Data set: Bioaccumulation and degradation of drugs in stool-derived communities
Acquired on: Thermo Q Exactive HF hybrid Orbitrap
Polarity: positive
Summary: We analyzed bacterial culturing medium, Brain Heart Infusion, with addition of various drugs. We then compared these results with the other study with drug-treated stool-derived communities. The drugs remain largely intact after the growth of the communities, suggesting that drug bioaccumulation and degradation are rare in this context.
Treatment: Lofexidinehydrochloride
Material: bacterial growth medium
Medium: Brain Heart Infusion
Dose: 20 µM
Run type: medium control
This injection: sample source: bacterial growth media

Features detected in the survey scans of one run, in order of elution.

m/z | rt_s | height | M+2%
158.0925 | 99 | 5.9e5 | -
117.0660 | 99 | 5.7e5 | -
230.1400 | 99 | 5.4e5 | -
315.1704 | 99 | 4.8e5 | -
374.2286 | 99 | 3.8e5 | -
146.0965 | 99 | 3.6e5 | -
222.1125 | 99 | 4.4e6 | -
354.1345 | 99 | 3.5e6 | -
171.1128 | 99 | 8.5e5 | -
267.1704 | 99 | 7.7e5 | -
265.1173 | 99 | 6.1e5 | -
536.3080 | 99 | 5.7e5 | -
103.0545 | 99 | 4.6e5 | -
176.1070 | 99 | 3.6e5 | -
136.0313 | 100 | 1.4e6 | -
428.2143 | 100 | 1.1e6 | -
340.1691 | 100 | 8.0e5 | -
115.0868 | 100 | 7.9e5 | -
285.1439 | 100 | 7.2e5 | -
541.1228 | 100 | 6.1e5 | -
244.1182 | 100 | 4.4e5 | -
60.0449 | 100 | 4.3e6 | -
169.0608 | 100 | 2.5e6 | -
281.0333 | 100 | 6.0e5 | -
97.0764 | 100 | 3.5e6 | -
155.0815 | 100 | 3.1e6 | -
379.1725 | 100 | 3.0e6 | -
229.1183 | 100 | 2.4e6 | -
258.1349 | 100 | 1.4e6 | -
241.0617 | 100 | 9.7e5 | -
179.1179 | 100 | 9.6e5 | -
113.1076 | 100 | 9.4e5 | -
275.1602 | 100 | 6.8e5 | -
89.5072 | 100 | 4.9e5 | -
125.0711 | 101 | 3.6e6 | -
213.1234 | 101 | 1.4e6 | -
345.0017 | 101 | 1.3e6 | -
217.1184 | 101 | 1.1e6 | -
175.0017 | 101 | 9.4e5 | -
264.1376 | 101 | 8.8e5 | -
245.0769 | 101 | 8.6e5 | -
99.0556 | 101 | 6.4e5 | -
216.1019 | 101 | 6.3e5 | -
415.1976 | 101 | 5.9e5 | -
340.0226 | 101 | 5.5e5 | -
253.1548 | 101 | 4.6e5 | -
355.1184 | 101 | 4.2e5 | -
381.0490 | 101 | 3.8e5 | -
377.1002 | 101 | 3.7e5 | -
273.0843 | 101 | 4.8e6 | -
159.0278 | 101 | 4.0e6 | -
138.0429 | 101 | 2.7e6 | -
278.1136 | 101 | 2.7e6 | -
113.0348 | 101 | 2.0e6 | -
295.0663 | 101 | 1.2e6 | -
277.9971 | 101 | 8.3e5 | -
247.0746 | 101 | 3.8e5 | -
322.1257 | 101 | 3.6e5 | -
435.0349 | 101 | 3.6e5 | -
236.9705 | 102 | 1.2e6 | -
128.0820 | 102 | 1.1e6 | -
170.0924 | 102 | 1.0e6 | -
268.0276 | 102 | 8.1e5 | -
189.1135 | 102 | 5.6e5 | -
260.0238 | 102 | 5.2e5 | -
96.0447 | 102 | 3.9e5 | -
178.0726 | 102 | 3.8e5 | -
262.0209 | 102 | 3.8e5 | -
120.0558 | 102 | 2.7e6 | -
102.1029 | 102 | 2.6e6 | -
118.1228 | 102 | 1.8e6 | -
281.0443 | 102 | 1.3e6 | -
486.1767 | 102 | 9.8e5 | -
259.0790 | 102 | 6.5e5 | -
111.0555 | 102 | 3.3e6 | -
146.0713 | 102 | 3.1e6 | -
144.0808 | 102 | 2.3e6 | -
182.1036 | 102 | 1.6e6 | -
413.0889 | 102 | 1.3e6 | -
225.1597 | 102 | 1.0e6 | -
282.1546 | 102 | 8.4e5 | -
269.3378 | 102 | 8.3e5 | -
161.1074 | 102 | 7.7e5 | -
302.1136 | 102 | 7.6e5 | -
566.0927 | 102 | 6.9e5 | -
163.0601 | 102 | 6.3e5 | -
415.0857 | 102 | 6.0e5 | -
175.1190 | 102 | 5.9e5 | -
237.0967 | 102 | 5.5e5 | -
134.0713 | 102 | 4.6e5 | -
147.1129 | 102 | 4.1e5 | -
279.1592 | 102 | 3.6e5 | -
254.1233 | 103 | 1.9e6 | -
458.0617 | 103 | 1.4e6 | -
103.1314 | 103 | 1.1e6 | -
163.0866 | 103 | 5.8e5 | -
297.1455 | 103 | 5.3e5 | -
230.1287 | 103 | 5.2e5 | -
221.1285 | 103 | 5.0e5 | -
152.0706 | 103 | 4.8e5 | -
